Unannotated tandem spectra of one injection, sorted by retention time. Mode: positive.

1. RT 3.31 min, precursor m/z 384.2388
>33%	324.2281, 384.2373
8-33%	342.2422, 367.2685
<8%	59.0532, 95.0874, 109.1025, 117.0927, 175.1306, 233.1772, 260.9055, 309.2060, 323.2243, 327.2123, 341.2373, 360.2570, 367.3528

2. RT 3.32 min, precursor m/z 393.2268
>33%	149.0238, 376.2556, 393.2260
8-33%	59.0633, 71.0866, 358.2067
<8%	191.1749

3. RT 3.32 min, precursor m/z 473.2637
>33%	59.0641, 195.0361, 279.1024, 473.2666
8-33%	116.9689, 279.0829

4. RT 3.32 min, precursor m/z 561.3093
>33%	217.0188, 561.3062
8-33%	367.2857, 501.2751
<8%	195.0353, 195.0454, 493.0900, 519.2823, 543.4857

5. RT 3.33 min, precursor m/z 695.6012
>33%	351.3094
8-33%	59.0616, 217.0169, 350.3174, 355.2059, 411.0511, 635.4495, 635.4826, 695.6024
<8%	351.1407, 501.3872, 580.5403

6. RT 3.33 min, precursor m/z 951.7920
>33%	667.5158
8-33%	607.4960, 951.7932
<8%	309.2094, 323.2352, 327.2263, 341.2336, 383.2422, 685.5082, 891.6015, 891.7577, 891.7902, 891.8228

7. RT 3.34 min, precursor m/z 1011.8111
>33%	667.5167, 1011.8198
8-33%	727.5445, 951.7622
<8%	309.2034, 383.2467, 415.2239, 667.4704, 685.5223, 685.5544, 727.4424, 727.4843, 951.8088

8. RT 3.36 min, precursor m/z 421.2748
>33%	112.9997, 169.0241, 185.0811, 256.9998, 403.3431, 404.2317, 421.2689
8-33%	177.1122, 186.0831, 195.0369, 198.9590, 214.9513, 275.0140, 326.0371, 330.1700, 362.2288, 386.2943, 404.3395

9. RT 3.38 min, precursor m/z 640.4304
>33%	640.4302
8-33%	59.0624, 216.1225, 391.7466, 533.3384, 623.3209
<8%	60.0650, 243.2099, 446.2515, 485.2860, 520.3701, 536.2095, 539.2334, 580.1955, 580.3009, 587.4830, 605.5147, 623.5144

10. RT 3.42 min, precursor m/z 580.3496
>33%	195.0358
8-33%	524.3708, 580.3559
<8%	116.9679, 134.9792, 152.9876, 184.0746, 219.1733, 298.3108, 562.4851

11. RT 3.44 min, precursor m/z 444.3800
>33%	59.0631, 444.3783
8-33%	324.2297
<8%	250.1705, 310.2153, 311.2977, 323.2278, 342.2421, 347.3169, 363.3689, 381.3709, 383.2555, 384.2530, 399.2434, 399.2606, 409.3678, 427.3025, 427.3316

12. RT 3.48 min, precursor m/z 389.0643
>33%	195.0359
8-33%	116.9683, 371.0558
<8%	134.9789, 152.9899, 389.0649

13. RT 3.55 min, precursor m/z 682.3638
>33%	682.3728
8-33%	637.3399
<8%	59.0602, 119.0867, 133.0662, 237.1620, 307.1197, 353.1964, 411.1911, 531.2684, 531.2884, 533.4847, 581.2717, 581.2897, 609.2820, 665.3076, 665.3315, 665.3513

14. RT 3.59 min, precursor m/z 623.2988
>33%	623.2973
8-33%	59.0626, 588.5073
<8%	186.0765, 195.0366, 456.9819, 563.2331, 563.4106, 611.3558

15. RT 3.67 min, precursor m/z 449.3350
>33%	59.0628, 449.3370
8-33%	195.0301, 279.2292
<8%	116.9704, 153.1216, 153.1281, 195.1806, 237.0814, 254.9996, 255.1194, 261.2250, 262.8391, 280.9612, 329.2404, 413.3374, 431.3934, 432.3610

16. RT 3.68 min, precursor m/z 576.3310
>33%	531.2725, 576.3323
8-33%	119.0855, 397.1996, 559.4614
<8%	133.0651, 243.0940, 243.1047, 263.1255, 279.2303, 307.1151, 411.1810, 496.4158, 523.4617, 541.4614, 559.2935, 559.3304, 559.3781

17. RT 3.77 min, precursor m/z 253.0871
>33%	59.0636, 116.9683, 195.0369
8-33%	134.9785
<8%	88.9370, 92.9294, 114.9530, 118.9851, 152.9889, 159.0163

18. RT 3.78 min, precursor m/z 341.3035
>33%	341.3007
8-33%	99.0096, 323.2283
<8%	57.0738, 59.0612, 71.0897, 91.0533, 117.0192, 165.0620

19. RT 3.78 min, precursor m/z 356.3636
>33%	59.0630, 356.3622
8-33%	253.1471, 339.3402
<8%	95.0928, 161.0925, 177.0902, 249.1780, 298.3100, 339.2267

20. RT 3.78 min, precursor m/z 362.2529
>33%	251.2036, 308.2231, 326.2382, 362.2511
8-33%	81.0760, 95.0876, 214.1383, 233.1968, 241.9906, 327.2435, 327.2607, 327.2957, 344.2414, 345.2730
<8%	107.0821, 164.0784, 345.1661, 345.3103

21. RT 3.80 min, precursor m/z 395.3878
>33%	395.3871
8-33%	59.0693, 195.1255, 249.1895, 274.9308, 289.3147, 335.0727, 342.2226, 378.2475
<8%	195.0383, 201.0504, 267.1998, 294.0099, 323.1737, 360.2414, 374.9923, 377.3895, 378.3244

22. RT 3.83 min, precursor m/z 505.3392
>33%	505.3391
8-33%	59.0629, 496.8900
<8%	89.0622, 119.0894, 165.0936, 187.1532, 195.0356, 323.2295, 338.2220, 385.2432, 391.3531, 408.3356

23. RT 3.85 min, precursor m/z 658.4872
>33%	658.4904
8-33%	177.0907
<8%	89.0609, 101.0592, 133.0654, 221.1136, 317.1748, 459.2616, 597.4302, 598.4204, 656.3732

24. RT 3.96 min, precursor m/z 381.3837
>33%	381.3844
8-33%	172.9415, 195.0301, 195.1242, 238.9973, 240.9848, 253.2168, 260.9588, 320.9843, 321.2063, 336.3290, 339.2212, 364.2690, 364.3174
<8%	214.9256, 214.9691, 258.9953, 328.2267

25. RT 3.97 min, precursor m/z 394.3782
>33%	59.0635, 394.3790
8-33%	195.1226, 232.9848, 377.3246
<8%	133.0928, 150.0270, 168.0369, 195.0392, 250.9849, 292.9989, 299.2770, 311.0215, 331.2675, 359.2612, 376.2859, 377.2103, 377.2487

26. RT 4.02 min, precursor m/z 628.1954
>33%	355.0693, 371.1020, 628.1947
8-33%	223.0632, 266.9991, 281.0528, 297.0828, 341.0197, 429.0903, 445.1190, 593.1580
<8%	73.0481, 207.0351, 241.0715, 285.0084, 389.1144, 611.1625, 611.3306

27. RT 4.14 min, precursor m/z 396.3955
>33%	59.0632, 149.0228, 379.2118, 396.3960
8-33%	101.0599, 249.0779, 261.1520
<8%	55.0583, 57.0713, 59.0890, 113.1317, 119.0679, 267.0843, 361.2239, 361.2417, 379.2586, 379.3078, 379.3284

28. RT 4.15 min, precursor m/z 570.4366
>33%	177.0910, 570.4399
8-33%	371.2069
<8%	101.0609, 133.0648, 133.0839, 237.2171, 255.2359, 263.2296, 489.4681, 499.4510, 499.4715, 517.4398, 517.4687, 535.4769, 553.4238, 553.4722, 553.4874

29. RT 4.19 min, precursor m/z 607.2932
>33%	217.0188, 413.2694
8-33%	607.2878
<8%	195.0374, 217.0744, 217.1045, 301.1377, 413.3166

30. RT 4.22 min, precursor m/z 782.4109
>33%	782.4120
<8%	184.0738, 216.1260, 574.8711, 675.4204

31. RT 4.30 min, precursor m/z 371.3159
>33%	59.0639, 116.9675, 129.0559, 195.0355, 241.1750, 268.2695, 371.3198
8-33%	71.0889, 101.0599, 111.0456, 147.0643, 259.1899, 293.0073, 326.3416, 329.0049
<8%	268.9429, 326.3326, 328.9903

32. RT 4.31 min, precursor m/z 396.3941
>33%	59.0628
8-33%	149.0224, 261.1449, 379.2089, 379.2284, 396.3901
<8%	55.0565, 57.0718, 59.0866, 71.0853, 73.0665, 101.0598, 113.1312, 175.1299, 249.0776

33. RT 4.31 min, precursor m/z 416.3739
>33%	399.2574, 416.3712
8-33%	299.1594, 300.2385, 319.2910
<8%	111.0439, 119.0864, 199.0710, 371.3359, 399.3178

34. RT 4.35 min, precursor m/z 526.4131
>33%	177.0909, 526.4146
8-33%	133.0653, 327.1880
<8%	89.0613, 133.0847, 491.3822, 508.4033, 509.1822, 509.3095, 509.3783, 509.4019, 509.4218

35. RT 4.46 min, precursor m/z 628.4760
>33%	628.4798
8-33%	177.0902, 355.0680, 371.1018, 611.4344
<8%	119.0870, 133.0844, 223.0620, 267.0038, 281.0508, 297.0930, 341.0239, 415.2476, 429.0911, 445.1180, 477.3551, 485.3459, 611.4789

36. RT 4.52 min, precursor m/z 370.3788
>33%	59.0634, 325.3314, 370.3841
8-33%	312.3325, 325.2819, 352.2489, 353.2550, 353.3412
<8%	187.1503, 308.2504, 324.3365, 326.0905, 335.1890, 335.3092, 335.3350, 352.1840, 352.3138, 353.3029

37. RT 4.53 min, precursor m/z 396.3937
>33%	59.0632, 396.3965
8-33%	149.0238, 379.2147
<8%	101.0606, 113.1337, 249.0742, 261.1476, 351.2386, 361.2159

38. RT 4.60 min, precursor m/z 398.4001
>33%	59.0628, 338.3407
8-33%	321.3156, 339.3459, 398.4016
<8%	60.0652, 60.0748, 69.0711, 121.1028, 149.1344, 175.1362, 226.2158, 233.2258, 303.3058, 322.3171, 381.2301, 381.3298, 381.3712

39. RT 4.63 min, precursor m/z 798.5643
>33%	780.5507, 798.5575
8-33%	184.0721
<8%	360.3245, 461.2686

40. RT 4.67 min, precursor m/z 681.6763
>33%	344.3531, 621.3092
8-33%	59.0634, 622.3243, 664.4669
<8%	60.0662, 163.0796, 253.0866, 338.3433, 344.3832, 377.0898, 584.4853, 601.4605, 608.4116, 621.4147, 664.4972

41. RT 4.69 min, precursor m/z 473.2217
>33%	417.1582, 473.2206
8-33%	147.0204, 361.0959
<8%	57.0722, 117.0110, 147.1167, 159.0202, 165.0310, 210.9913, 215.0832, 223.0517, 225.0651, 229.0014, 279.1147, 305.0332, 335.1758, 361.1919

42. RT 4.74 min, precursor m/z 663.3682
>33%	663.3707
8-33%	184.0741
<8%	59.0660, 185.0800, 186.0745, 326.3429, 326.3576, 601.4493, 603.4425, 605.2956, 605.3442, 643.2872, 645.5317

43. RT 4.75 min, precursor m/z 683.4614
>33%	622.3149, 623.3152, 683.4648
8-33%	510.1934, 511.1900, 566.2510, 621.3002, 624.4296, 662.7899
<8%	59.0632, 223.0549, 336.1883, 494.3950, 509.1804, 567.2498, 567.2615, 643.2747, 654.2721

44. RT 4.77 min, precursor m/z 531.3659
>33%	531.3668
8-33%	369.2837
<8%	59.0639, 59.0726, 410.9267

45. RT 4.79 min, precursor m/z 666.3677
>33%	621.3079, 666.3648
8-33%	509.1821, 565.2457
<8%	223.0518, 271.2054, 279.1145, 335.1773, 433.1523, 453.1199

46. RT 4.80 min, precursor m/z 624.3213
>33%	624.3168
8-33%	511.1877, 512.1918, 568.2503
<8%	223.0533, 224.0552, 225.0565, 272.2101, 279.1154, 281.1230, 336.1833, 337.1859, 338.1845, 454.1252, 455.1271, 456.1290, 510.1899, 567.2527

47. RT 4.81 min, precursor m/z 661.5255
>33%	184.0735, 661.5231
<8%	124.9997, 643.5062

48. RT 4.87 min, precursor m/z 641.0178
>33%	623.3144, 624.3192
8-33%	511.1902, 512.1932, 567.2527, 568.2551
<8%	223.0518, 224.0555, 272.2090, 280.1179, 281.1209, 336.1812, 337.1835, 454.1247, 455.1290, 456.1321, 510.1875, 566.2483

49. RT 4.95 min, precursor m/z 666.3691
>33%	621.3093, 666.3669
8-33%	509.1849
<8%	223.0526, 271.2062, 279.1161, 335.1761, 433.1525, 453.1223, 565.2466

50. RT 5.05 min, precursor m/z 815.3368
>33%	195.0356, 815.3354
8-33%	219.1737
<8%	116.9684, 134.9806, 152.9880, 163.1109, 177.0923, 184.0709, 362.1721, 580.3307, 580.3517, 686.3623, 686.3939, 798.4968, 798.5294, 798.5415

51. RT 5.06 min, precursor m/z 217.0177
>33%	217.0184
8-33%	155.0722, 173.0817
<8%	55.0571, 59.0617, 83.0494, 89.0626, 98.9759, 101.0577, 111.0436, 115.9657, 127.0741, 133.9773, 157.9735, 158.0121, 173.1020, 175.9855, 199.1010

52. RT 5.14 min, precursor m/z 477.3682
>33%	59.0628, 361.0962
8-33%	305.0359, 335.1748, 355.2198, 417.1608, 442.3328, 460.2869
<8%	59.9631, 69.0729, 125.0993, 196.0439, 215.1476, 223.0537, 271.2042, 305.0461, 335.1186, 363.3077

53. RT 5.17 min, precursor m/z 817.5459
>33%	688.3928, 817.5439
8-33%	219.1737, 470.2284, 526.2928, 576.2694, 632.3320, 744.4564, 800.5193
<8%	163.1112, 179.1060, 308.1250, 364.1848, 503.2928, 582.3531, 697.5285, 713.4988, 757.5339

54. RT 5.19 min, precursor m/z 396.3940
>33%	59.0630, 149.0239, 379.2095, 396.3937
8-33%	101.0632, 249.0807, 351.2400
<8%	55.0571, 57.0739, 59.0876, 71.0851, 113.1382, 195.0360, 217.1485, 261.1523, 334.1482, 343.2465, 379.2730

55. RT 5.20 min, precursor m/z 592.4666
>33%	592.4675
8-33%	465.0461, 481.0803, 522.1065
<8%	104.1093, 125.0021, 184.0725, 301.0184, 317.0568, 425.0233, 480.0872, 492.9255, 495.3852, 499.0815, 512.4290, 534.3560, 557.4654, 575.4659

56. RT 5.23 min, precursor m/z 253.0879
>33%	59.0635, 116.9683, 195.0362
8-33%	253.0895
<8%	88.9375, 114.9533, 134.9778, 152.9885

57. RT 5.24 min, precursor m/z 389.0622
>33%	195.0364
8-33%	116.9683, 371.0540
<8%	134.9783, 152.9894, 329.0058, 354.3454, 389.0638

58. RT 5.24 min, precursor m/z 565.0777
>33%	371.0544
8-33%	195.0359, 329.0057, 565.0805
<8%	116.9664, 134.9762, 268.9508, 286.9669, 310.9951, 353.0254, 353.0421

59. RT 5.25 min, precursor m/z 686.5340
>33%	184.0756, 514.4730, 675.5420, 675.5672, 686.5327
8-33%	430.0853, 644.2745, 645.3013, 669.4960, 675.5190
<8%	195.0328, 341.0226, 514.4473, 638.4468

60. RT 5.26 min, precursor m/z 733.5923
>33%	184.0733, 675.5390
<8%	675.5766, 684.3968, 715.5751

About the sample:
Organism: Homo sapiens
Study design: Serum from breast cancer patients was profiled by untargeted metabolomics and lipidomics before and after 3 months of aromatase inhibitor therapy. Half of the patients stopped treatment within 6 months because of arthralgia; the other half stayed on therapy for at least 24 months without significant arthralgia. The aim is to find the effects of therapy and profile changes linked to symptoms.
Method: positive mode
Treatment: aromatase inhibitor therapy
Material: serum
Clinical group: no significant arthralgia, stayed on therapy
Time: 3 months
Data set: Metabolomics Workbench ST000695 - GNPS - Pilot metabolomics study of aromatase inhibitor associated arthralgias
